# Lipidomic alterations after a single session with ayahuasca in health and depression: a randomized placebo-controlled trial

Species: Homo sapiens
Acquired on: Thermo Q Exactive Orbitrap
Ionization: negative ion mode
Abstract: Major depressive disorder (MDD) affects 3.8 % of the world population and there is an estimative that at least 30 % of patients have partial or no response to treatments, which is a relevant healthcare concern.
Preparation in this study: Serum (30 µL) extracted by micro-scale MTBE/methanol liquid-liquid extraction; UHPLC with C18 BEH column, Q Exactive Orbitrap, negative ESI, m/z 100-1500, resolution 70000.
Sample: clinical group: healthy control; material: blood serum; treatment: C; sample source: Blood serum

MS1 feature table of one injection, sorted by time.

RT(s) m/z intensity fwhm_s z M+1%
48 445.208 1.4e5 4 - -
48 345.156 9.6e4 9 - -
48 225.063 8.8e4 5 - -
49 200.945 4.8e5 10 - -
49 330.956 4.3e5 3 - -
49 430.835 3.7e5 3 - -
49 185.082 3.4e5 9 - -
49 312.899 3.0e5 2 - -
49 295.920 2.3e5 2 - -
49 406.936 2.2e5 3 - -
49 372.865 1.9e5 2 - -
49 198.976 1.9e5 4 - -
49 519.240 1.5e5 9 - -
49 350.850 1.5e5 3 - -
49 230.917 1.5e5 8 - -
49 145.087 1.3e5 11 - -
49 290.884 1.3e5 3 - -
49 237.950 7.9e4 8 - -
49 312.920 7.3e4 3 - -
49 141.011 4.8e5 10 - -
49 213.026 2.1e5 41 - -
49 282.948 1.9e5 7 - -
49 159.103 1.6e5 6 - -
49 140.913 1.6e5 12 - -
49 142.910 1.5e5 10 - -
49 362.982 1.4e5 6 - -
49 149.061 1.4e5 7 - -
49 221.082 1.0e5 6 - -
49 185.994 1.0e5 3 - -
49 372.886 8.6e4 9 - -
49 172.098 7.5e4 6 - -
50 117.056 3.6e5 7 - -
50 186.113 3.3e5 5 - -
50 131.071 2.0e5 5 - -
50 213.013 2.0e5 4 - -
50 373.010 1.0e5 28 - -
50 137.036 9.6e4 4 - -
50 155.108 8.3e4 14 - -
51 103.040 1.9e5 10 - -
51 178.095 1.4e5 4 - -
51 165.056 7.5e4 6 - -
52 168.028 4.3e5 6 - -
52 209.969 3.4e5 7 - -
52 250.031 2.8e5 6 - -
52 311.140 2.4e5 5 - -
52 173.118 1.5e5 9 - -
52 447.134 1.3e5 4 - -
52 309.171 1.2e5 5 - -
52 183.033 1.1e5 41 - -
52 263.012 1.0e5 27 - -
52 228.049 9.3e4 4 - -
52 176.984 9.0e4 7 - -
52 332.034 8.7e4 4 - -
52 128.005 8.1e4 21 - -
52 378.059 7.9e4 32 - -
52 231.023 2.4e5 4 - -
52 242.176 2.4e5 6 - -
52 449.150 1.9e5 5 - -
52 165.092 1.3e5 4 - -
52 500.916 9.8e4 28 - -
52 456.843 7.1e4 8 - -
53 269.131 3.5e5 4 - -
53 141.061 2.2e5 10 - -
53 144.028 1.8e5 5 - -
53 236.105 1.6e5 4 - -
53 187.134 1.1e5 18 - -
53 132.030 1.1e5 10 - -
53 163.076 9.9e4 7 - -
53 221.155 9.3e4 4 - -
53 449.098 8.7e4 25 - -
54 146.983 2.7e5 5 - -
54 201.038 1.6e5 4 - -
54 375.178 1.3e5 5 - -
54 396.876 1.2e5 8 - -
54 181.009 1.2e5 15 - -
54 440.949 1.2e5 7 - -
54 148.980 1.2e5 4 - -
54 356.976 1.1e5 63 - -
54 146.960 1.1e5 5 - -
54 311.223 1.1e5 12 - -
54 329.233 8.5e4 5 - -
54 172.950 8.0e4 12 - -
54 139.023 7.2e4 6 - -
55 276.943 3.5e5 29 - -
55 239.129 2.7e5 6 - -
55 140.974 1.5e5 4 - -
55 254.906 1.1e5 11 - -
55 253.030 8.7e4 10 - -
55 345.015 8.0e4 27 - -
55 190.895 8.0e4 7 - -
55 448.307 1.0e5 5 - -
55 195.139 9.3e4 14 - -
55 257.052 8.8e4 26 - -
55 474.908 8.8e4 35 - -
56 340.967 1.4e5 7 - -
56 214.833 8.5e4 10 - -
56 154.015 8.3e4 53 - -
56 327.000 8.3e4 51 - -
56 818.582 7.8e4 47 - -
57 274.972 3.8e5 64 - -
57 243.062 2.9e5 4 - -
57 149.045 2.6e5 4 - -
57 279.039 2.5e5 4 - -
57 262.990 2.3e5 9 - -
57 306.058 1.5e5 5 - -
57 556.857 1.4e5 28 - -
57 400.146 1.3e5 3 - -
57 340.125 1.3e5 6 - -
57 265.015 7.1e4 4 - -
57 131.035 3.7e5 5 - -
57 321.080 3.1e5 4 - -
57 140.972 2.3e5 4 - -
57 201.034 2.0e5 4 - -
57 225.062 1.6e5 4 - -
57 261.059 1.2e5 4 - -
57 227.165 1.1e5 66 - -
57 281.036 1.1e5 4 - -
57 226.057 9.7e4 5 - -
57 125.024 9.2e4 7 - -
57 247.013 8.8e4 7 - -
58 221.067 4.1e5 6 - -
58 163.061 3.5e5 5 - -
58 478.934 1.8e5 33 - -
58 291.008 1.8e5 17 - -
58 293.049 1.4e5 4 - -
58 263.018 1.4e5 6 - -
58 209.067 1.1e5 20 - -
58 195.087 9.4e4 7 - -
58 183.005 7.5e4 42 - -
59 358.945 2.3e5 20 - -
59 206.010 1.3e5 4 - -
59 277.181 1.2e5 4 - -
59 451.307 9.8e4 4 - -
59 215.165 9.2e4 11 - -
59 225.113 8.9e4 25 - -
59 463.012 8.7e4 35 - -
59 284.990 7.4e4 12 - -
60 265.148 3.9e5 4 - -
60 135.031 3.2e5 4 - -
60 208.985 2.0e5 4 - -
60 467.192 1.9e5 4 - -
60 418.967 1.7e5 31 - -
60 125.900 1.7e5 9 - -
60 496.890 1.5e5 20 - -
60 469.029 1.2e5 18 - -
60 597.255 9.1e4 3 - -
60 398.928 7.2e4 11 - -
60 243.196 7.1e4 10 - -
60 151.040 3.1e5 12 - -
60 217.048 2.0e5 6 - -
60 141.063 2.0e5 7 - -
60 181.071 2.0e5 8 - -
60 666.060 1.7e5 5 1 48
60 169.123 1.3e5 7 - -
60 407.171 1.0e5 4 - -
60 173.093 9.5e4 4 - -
60 283.119 7.3e4 5 - -
61 136.017 1.1e5 8 - -
61 238.093 1.1e5 4 - -
61 309.174 9.7e4 5 - -
61 391.285 9.2e4 11 - -
61 172.106 8.0e4 11 - -
61 150.989 7.5e4 23 - -
61 433.208 7.2e4 12 - -
62 474.854 2.2e5 33 - -
62 332.884 1.3e5 7 - -
62 239.096 9.4e4 35 - -
62 172.950 7.5e4 4 - -
63 277.108 2.7e5 4 - -
63 411.158 1.3e5 5 - -
63 357.156 3.3e5 5 - -
63 333.111 3.0e5 4 - -
63 135.045 2.5e5 12 - -
63 262.070 2.1e5 5 - -
63 316.924 1.3e5 140 - -
63 438.177 1.2e5 5 - -
63 335.108 1.1e5 4 - -
63 334.993 1.0e5 47 - -
63 146.959 9.4e4 4 - -
63 174.947 7.9e4 16 - -
64 514.324 1.7e5 4 - -
64 246.994 1.0e5 41 - -
64 396.146 8.7e4 4 - -
64 357.192 8.1e4 29 - -
64 146.971 7.4e4 7 - -
65 112.052 3.0e5 5 - -
65 146.025 2.1e5 14 - -
65 144.045 1.8e5 9 - -
65 393.172 9.5e4 10 - -
66 415.197 7.6e4 7 - -
66 285.086 2.3e5 7 - -
66 241.181 9.5e4 39 - -
66 456.843 8.0e4 4 - -
66 375.166 7.1e4 44 - -
67 165.041 1.1e5 6 - -
67 237.950 9.9e4 48 - -
67 352.929 7.6e4 21 - -
67 327.254 7.5e4 31 - -
67 283.192 7.4e4 14 - -
68 158.061 2.3e5 6 - -
